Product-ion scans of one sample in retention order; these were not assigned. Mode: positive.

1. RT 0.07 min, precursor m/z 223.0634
**MAJOR (over 25%)** 223.0625
**MODERATE (5 to 25%)** 144.0726 115.9852 205.1226 81.0164 191.8925 200.2038 138.0529 95.1226 160.8248 60.9356
**MINOR (up to 5%)** 51.9657 61.9759

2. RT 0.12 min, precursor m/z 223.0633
**MAJOR (over 25%)** 223.0629
**MODERATE (5 to 25%)** 207.0305 194.8684 149.9987 50.0030 100.1228

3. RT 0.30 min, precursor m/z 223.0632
**MAJOR (over 25%)** 223.0627
**MODERATE (5 to 25%)** 200.1428 135.9480 153.9510 73.9483

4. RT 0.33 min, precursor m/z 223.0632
**MAJOR (over 25%)** 223.0627
**MODERATE (5 to 25%)** 207.0307 79.9295 61.0500 85.0722 69.0407 158.1653 132.9081 50.0456

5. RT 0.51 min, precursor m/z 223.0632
**MAJOR (over 25%)** 223.0629
**MODERATE (5 to 25%)** 163.0725 98.9044 79.0618 150.0789 65.0132

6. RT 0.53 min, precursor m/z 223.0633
**MAJOR (over 25%)** 223.0627
**MODERATE (5 to 25%)** 152.0236 129.0969 152.0816 83.9256
**MINOR (up to 5%)** 80.0419

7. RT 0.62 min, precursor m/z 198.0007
**MAJOR (over 25%)** 180.0639 156.0638 152.1052 180.0991 150.8728 142.0482 84.1027 63.0348 59.8944

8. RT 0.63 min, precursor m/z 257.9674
**MAJOR (over 25%)** 234.9505
**MODERATE (5 to 25%)** 257.9679 252.9615 240.2689 209.0444 58.0652 130.0185 97.0656 100.0183

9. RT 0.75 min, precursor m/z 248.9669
**MAJOR (over 25%)** 248.9668 234.9508 221.0465
**MODERATE (5 to 25%)** 225.9283 163.0054 203.1395 231.1363 71.9696 98.0112 214.1642
**MINOR (up to 5%)** 181.8102 113.9895 75.9593 62.9430

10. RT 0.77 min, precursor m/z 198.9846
**MAJOR (over 25%)** 184.9688 198.9844
**MODERATE (5 to 25%)** 168.9733 74.0970
**MINOR (up to 5%)** 174.9851 187.0211 100.0756 144.9981 173.0066 185.0281 118.9850 125.8823 64.9357 59.9964 50.9985

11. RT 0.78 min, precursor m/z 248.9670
**MAJOR (over 25%)** 248.9668 234.9510
**MODERATE (5 to 25%)** 221.0468 231.1383 225.9269
**MINOR (up to 5%)** 105.0326 159.9848 228.2389 76.9240 74.9414 114.1188 61.9755

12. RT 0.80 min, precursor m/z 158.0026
**MAJOR (over 25%)** 125.0021
**MODERATE (5 to 25%)** 106.9915 97.0072 158.0025
**MINOR (up to 5%)** 148.0180 143.0131 102.0912 130.0070 78.9971 127.0063

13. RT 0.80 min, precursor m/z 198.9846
**MAJOR (over 25%)** 198.9843 184.9686
**MODERATE (5 to 25%)** 168.9740 174.9841
**MINOR (up to 5%)** 74.0966 100.0757 160.1807 193.0630 115.8442 165.9431 67.9800 119.8854 69.0920 64.9506

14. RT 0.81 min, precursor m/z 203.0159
**MAJOR (over 25%)** 175.0747 147.0230 111.0675 93.0260 147.0333 50.9449 79.9684 175.1478 84.0976 60.9785 64.9916

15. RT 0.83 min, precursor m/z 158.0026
**MAJOR (over 25%)** 125.0021
**MODERATE (5 to 25%)** 106.9915 97.0071 158.0023
**MINOR (up to 5%)** 148.0180 143.0125 102.0908 130.0067 152.9972 78.9969 120.0234

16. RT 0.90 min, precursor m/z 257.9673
**MAJOR (over 25%)** 234.9509
**MODERATE (5 to 25%)** 252.9616 257.9669
**MINOR (up to 5%)** 216.9389 198.9299

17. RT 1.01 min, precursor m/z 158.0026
**MAJOR (over 25%)** 125.0020
**MODERATE (5 to 25%)** 97.0071 106.9914 158.0022
**MINOR (up to 5%)** 148.0179 143.0125 78.9965 130.0075 152.9967 102.0909

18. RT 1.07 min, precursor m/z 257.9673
**MAJOR (over 25%)** 234.9509
**MODERATE (5 to 25%)** 252.9616 257.9669
**MINOR (up to 5%)** 216.9403 198.9298

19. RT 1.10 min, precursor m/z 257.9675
**MAJOR (over 25%)** 234.9510
**MODERATE (5 to 25%)** 252.9616 257.9670
**MINOR (up to 5%)** 234.9307 216.9418

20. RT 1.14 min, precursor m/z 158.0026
**MAJOR (over 25%)** 125.0020
**MODERATE (5 to 25%)** 97.0071 106.9914 158.0023
**MINOR (up to 5%)** 148.0181 143.0128 130.0076 152.9965 102.0907

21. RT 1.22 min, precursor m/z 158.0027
**MAJOR (over 25%)** 125.0021
**MODERATE (5 to 25%)** 97.0071 106.9915 158.0024
**MINOR (up to 5%)** 148.0180 143.0126 130.0074 78.9967

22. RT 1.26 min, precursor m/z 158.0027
**MAJOR (over 25%)** 125.0020
**MODERATE (5 to 25%)** 106.9914 97.0071 158.0023
**MINOR (up to 5%)** 148.0181 143.0126 78.9965 130.0075

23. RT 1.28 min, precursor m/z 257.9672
**MAJOR (over 25%)** 234.9508
**MODERATE (5 to 25%)** 252.9613 257.9668
**MINOR (up to 5%)** 216.9403

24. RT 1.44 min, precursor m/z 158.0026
**MAJOR (over 25%)** 125.0021
**MODERATE (5 to 25%)** 97.0071 106.9915 158.0023
**MINOR (up to 5%)** 148.0180 143.0127 130.0076 152.9971

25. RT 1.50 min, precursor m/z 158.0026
**MAJOR (over 25%)** 125.0021
**MODERATE (5 to 25%)** 106.9915 97.0071 158.0024
**MINOR (up to 5%)** 148.0182 143.0125 130.0074 78.9965 152.9970

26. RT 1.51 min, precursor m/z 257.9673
**MAJOR (over 25%)** 234.9508
**MODERATE (5 to 25%)** 252.9616 257.9665
**MINOR (up to 5%)** 252.9833

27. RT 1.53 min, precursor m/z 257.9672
**MAJOR (over 25%)** 234.9510
**MODERATE (5 to 25%)** 252.9614 257.9666
**MINOR (up to 5%)** 216.9412

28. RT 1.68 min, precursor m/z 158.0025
**MAJOR (over 25%)** 125.0020
**MODERATE (5 to 25%)** 97.0071 106.9914 158.0022
**MINOR (up to 5%)** 148.0181 143.0126 130.0074 78.9965 152.9969

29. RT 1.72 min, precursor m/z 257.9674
**MAJOR (over 25%)** 234.9510
**MODERATE (5 to 25%)** 252.9615 257.9670
**MINOR (up to 5%)** 216.9404

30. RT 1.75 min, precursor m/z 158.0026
**MAJOR (over 25%)** 125.0020
**MODERATE (5 to 25%)** 97.0071 106.9914 158.0022
**MINOR (up to 5%)** 148.0179 143.0122 130.0073 152.9971 78.9966

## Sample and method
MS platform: Q Exactive
Study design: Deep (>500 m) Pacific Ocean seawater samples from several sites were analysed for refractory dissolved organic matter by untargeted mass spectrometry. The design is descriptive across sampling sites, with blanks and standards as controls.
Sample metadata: run type: blank
Title: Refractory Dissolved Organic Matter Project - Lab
